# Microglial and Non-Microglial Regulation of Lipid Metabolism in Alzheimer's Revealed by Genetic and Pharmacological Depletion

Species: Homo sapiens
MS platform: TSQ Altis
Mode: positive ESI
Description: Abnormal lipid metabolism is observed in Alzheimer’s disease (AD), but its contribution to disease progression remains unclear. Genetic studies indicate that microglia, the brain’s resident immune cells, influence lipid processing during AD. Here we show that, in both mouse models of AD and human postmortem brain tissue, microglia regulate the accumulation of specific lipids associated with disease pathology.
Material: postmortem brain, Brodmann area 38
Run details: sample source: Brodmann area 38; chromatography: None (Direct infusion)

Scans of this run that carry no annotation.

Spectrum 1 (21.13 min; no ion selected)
peak_mz | 609.142 | 617.667 | 682.253 | 690.000 | 692.634 | 693.411 | 734.667 | 745.599 | 747.752 | 750.504 | 764.084 | 788.919 | 791.674 | 792.917 | 812.917 | 814.838 | 816.791 | 817.847 | 819.704 | 820.785 | 821.998 | 831.773 | 832.854 | 833.858 | 834.721 | 835.706 | 836.957 | 848.908
Rel. Int. | 82 | 15 | 26 | 19 | 43 | 16 | 17 | 13 | 13 | 17 | 15 | 17 | 17 | 25 | 17 | 13 | 96 | 65 | 13 | 35 | 15 | 10 | 100 | 52 | 34 | 18 | 9 | 26

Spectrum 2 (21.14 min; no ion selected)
peak_mz | 653.668 | 692.637 | 693.753 | 698.001 | 734.542 | 735.626 | 771.167 | 773.421 | 776.833 | 795.500 | 807.069 | 812.668 | 816.749 | 817.735 | 818.709 | 820.567 | 829.083 | 830.083 | 830.838 | 831.858 | 832.724 | 833.917 | 834.958 | 835.924 | 843.005 | 844.702 | 846.897 | 848.722
Rel. Int. | 48 | 42 | 5 | 6 | 32 | 14 | 16 | 13 | 6 | 6 | 6 | 6 | 53 | 17 | 7 | 32 | 5 | 7 | 16 | 13 | 100 | 6 | 29 | 34 | 11 | 28 | 24 | 36

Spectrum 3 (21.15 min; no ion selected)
peak_mz | 644.667 | 692.702 | 694.000 | 733.825 | 782.250 | 788.667 | 804.570 | 806.579 | 808.000 | 815.898 | 816.675 | 817.911 | 818.756 | 819.775 | 820.684 | 822.917 | 830.988 | 831.834 | 832.829 | 834.624 | 835.722 | 837.000 | 843.583 | 844.813 | 846.858 | 852.418 | 859.920 | 861.185
Rel. Int. | 12 | 54 | 6 | 24 | 11 | 7 | 21 | 16 | 4 | 9 | 40 | 32 | 14 | 9 | 37 | 16 | 18 | 7 | 100 | 22 | 21 | 7 | 5 | 10 | 26 | 10 | 8 | 13

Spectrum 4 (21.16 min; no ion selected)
peak_mz | 653.899 | 659.936 | 679.750 | 691.358 | 692.735 | 693.750 | 694.752 | 735.781 | 762.168 | 789.750 | 814.855 | 816.000 | 816.691 | 817.839 | 818.839 | 819.732 | 820.821 | 821.692 | 830.698 | 832.769 | 833.742 | 834.875 | 836.064 | 844.588 | 845.526 | 847.878 | 848.809 | 850.042
Rel. Int. | 61 | 32 | 14 | 16 | 36 | 34 | 18 | 22 | 33 | 15 | 25 | 27 | 90 | 61 | 45 | 29 | 32 | 48 | 50 | 77 | 100 | 64 | 41 | 16 | 70 | 19 | 60 | 44

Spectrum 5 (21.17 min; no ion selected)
peak_mz | 688.833 | 692.676 | 693.601 | 697.667 | 719.833 | 734.646 | 745.404 | 748.585 | 804.667 | 816.000 | 816.723 | 817.721 | 818.849 | 819.708 | 820.978 | 821.862 | 830.756 | 832.002 | 832.796 | 833.817 | 834.737 | 835.808 | 836.641 | 844.925 | 846.563 | 847.085 | 861.834 | 863.863
Rel. Int. | 10 | 71 | 36 | 13 | 26 | 18 | 12 | 18 | 10 | 14 | 77 | 34 | 51 | 15 | 21 | 12 | 55 | 18 | 66 | 67 | 100 | 15 | 13 | 30 | 31 | 11 | 15 | 16

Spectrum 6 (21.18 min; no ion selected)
peak_mz | 654.501 | 692.686 | 737.584 | 790.833 | 791.917 | 802.750 | 807.873 | 816.088 | 816.740 | 817.804 | 818.785 | 819.645 | 820.890 | 821.966 | 822.668 | 828.847 | 830.537 | 831.719 | 832.736 | 833.748 | 834.792 | 835.989 | 836.982 | 844.914 | 845.501 | 846.984 | 847.906 | 863.917
Rel. Int. | 42 | 51 | 12 | 17 | 13 | 12 | 15 | 35 | 65 | 79 | 36 | 26 | 30 | 24 | 23 | 16 | 41 | 31 | 100 | 62 | 46 | 19 | 15 | 53 | 14 | 34 | 17 | 17

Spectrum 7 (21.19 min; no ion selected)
peak_mz | 692.802 | 709.432 | 749.507 | 762.843 | 765.504 | 773.889 | 796.000 | 802.667 | 804.656 | 806.000 | 806.667 | 815.705 | 816.784 | 818.791 | 820.715 | 821.672 | 822.838 | 830.879 | 831.913 | 832.787 | 834.827 | 835.839 | 843.670 | 844.889 | 846.753 | 847.918 | 857.084 | 860.786
Rel. Int. | 31 | 22 | 12 | 19 | 11 | 14 | 31 | 10 | 12 | 17 | 16 | 12 | 100 | 52 | 29 | 26 | 15 | 18 | 25 | 16 | 42 | 13 | 11 | 17 | 10 | 17 | 13 | 18

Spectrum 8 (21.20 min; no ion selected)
peak_mz | 692.569 | 693.722 | 694.827 | 722.917 | 734.464 | 737.917 | 739.835 | 741.167 | 776.583 | 788.750 | 804.949 | 807.044 | 808.461 | 816.836 | 817.975 | 818.857 | 830.944 | 831.970 | 832.764 | 833.845 | 834.698 | 845.000 | 845.797 | 847.003 | 847.777 | 848.868 | 849.565 | 861.667
Rel. Int. | 76 | 48 | 17 | 16 | 32 | 37 | 20 | 18 | 18 | 22 | 26 | 23 | 15 | 100 | 59 | 44 | 29 | 55 | 43 | 34 | 54 | 14 | 16 | 16 | 27 | 21 | 20 | 16

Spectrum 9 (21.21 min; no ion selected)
peak_mz | 630.584 | 692.576 | 693.917 | 701.417 | 721.333 | 806.761 | 814.510 | 816.685 | 817.967 | 818.832 | 820.044 | 820.732 | 821.899 | 822.750 | 830.087 | 830.755 | 832.016 | 832.709 | 833.764 | 834.904 | 835.765 | 840.918 | 844.856 | 845.716 | 846.826 | 850.583 | 862.586 | 866.669
Rel. Int. | 61 | 35 | 26 | 100 | 27 | 14 | 15 | 90 | 44 | 78 | 27 | 69 | 42 | 17 | 29 | 44 | 36 | 71 | 33 | 82 | 15 | 15 | 21 | 23 | 13 | 30 | 22 | 35

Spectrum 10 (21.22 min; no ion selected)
peak_mz | 683.251 | 692.614 | 695.253 | 719.674 | 734.942 | 798.083 | 803.583 | 805.083 | 806.988 | 808.167 | 812.503 | 815.917 | 816.836 | 817.830 | 818.761 | 820.859 | 822.002 | 830.551 | 831.837 | 832.775 | 834.011 | 834.850 | 836.856 | 838.001 | 844.000 | 845.901 | 846.671 | 861.751
Rel. Int. | 95 | 56 | 8 | 10 | 24 | 6 | 5 | 14 | 17 | 11 | 48 | 38 | 100 | 63 | 10 | 39 | 30 | 37 | 36 | 25 | 38 | 72 | 16 | 20 | 16 | 20 | 9 | 11

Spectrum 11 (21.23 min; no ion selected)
peak_mz | 692.538 | 693.750 | 696.833 | 707.588 | 735.583 | 767.417 | 788.917 | 806.796 | 807.583 | 814.869 | 816.735 | 817.758 | 818.824 | 819.750 | 820.832 | 830.167 | 830.849 | 832.043 | 832.861 | 833.879 | 834.808 | 835.871 | 842.704 | 845.002 | 847.083 | 848.917 | 860.556 | 899.504
Rel. Int. | 100 | 6 | 9 | 17 | 15 | 5 | 8 | 13 | 9 | 41 | 76 | 34 | 52 | 9 | 13 | 9 | 42 | 14 | 20 | 30 | 27 | 42 | 9 | 5 | 5 | 9 | 35 | 9

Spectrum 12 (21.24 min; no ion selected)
peak_mz | 627.252 | 631.667 | 675.004 | 692.621 | 697.667 | 720.833 | 722.932 | 735.651 | 750.750 | 758.334 | 791.658 | 805.833 | 815.750 | 816.758 | 817.909 | 819.087 | 820.046 | 820.801 | 823.734 | 829.883 | 832.701 | 833.809 | 834.738 | 835.852 | 844.886 | 845.920 | 850.085 | 860.972
Rel. Int. | 29 | 100 | 57 | 64 | 22 | 11 | 12 | 26 | 20 | 41 | 26 | 15 | 25 | 75 | 27 | 33 | 11 | 43 | 40 | 38 | 80 | 39 | 20 | 27 | 25 | 30 | 16 | 57
